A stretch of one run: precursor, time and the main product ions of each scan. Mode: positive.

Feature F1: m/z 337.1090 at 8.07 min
strong (>30%): 337.1074
medium (5-30%): 80.9489 123.0855 229.9735 242.8448 290.9051 296.1574 297.3149 308.9113 334.8496

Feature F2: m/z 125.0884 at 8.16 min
strong (>30%): 83.0619 125.0907
medium (5-30%): 86.0703 115.9591

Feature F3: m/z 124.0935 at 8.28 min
strong (>30%): 124.0896
weak (<5%): 83.0589 84.0597 116.9756

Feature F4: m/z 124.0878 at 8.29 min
strong (>30%): 124.0889
weak (<5%): 101.9499 116.9739

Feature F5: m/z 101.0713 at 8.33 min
strong (>30%): 101.0733
medium (5-30%): 98.0069
weak (<5%): 91.0098

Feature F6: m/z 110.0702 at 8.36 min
strong (>30%): 97.0113 106.0165
medium (5-30%): 88.0067 106.0932 110.0722

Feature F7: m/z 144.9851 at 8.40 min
strong (>30%): 121.9685
medium (5-30%): 136.9713 144.9844
weak (<5%): 123.9690 131.9271 131.9566 135.9743

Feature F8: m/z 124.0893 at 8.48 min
strong (>30%): 124.0890
weak (<5%): 83.0516 104.9625

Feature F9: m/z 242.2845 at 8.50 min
strong (>30%): 242.2867
medium (5-30%): 85.1042 152.1480 184.8915 184.9757 194.8107 197.9777 223.0552 224.1365
weak (<5%): 168.1041

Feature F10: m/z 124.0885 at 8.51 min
strong (>30%): 124.0895
weak (<5%): 83.0621

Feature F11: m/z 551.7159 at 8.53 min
strong (>30%): 298.3438 551.7081
medium (5-30%): 90.9758 184.8923 297.3303 384.7335 503.7725 504.6836 548.4158 549.3550

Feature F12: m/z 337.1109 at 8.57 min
strong (>30%): 128.1042 170.9311 185.8903 218.9076 219.8797 254.2441 257.1357 274.3365 278.8865 308.9025

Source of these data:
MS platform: impact
Study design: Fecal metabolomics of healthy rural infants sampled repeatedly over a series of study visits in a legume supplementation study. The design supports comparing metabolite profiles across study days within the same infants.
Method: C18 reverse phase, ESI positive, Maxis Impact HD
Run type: blank
Data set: Malawi Legume Study
Repository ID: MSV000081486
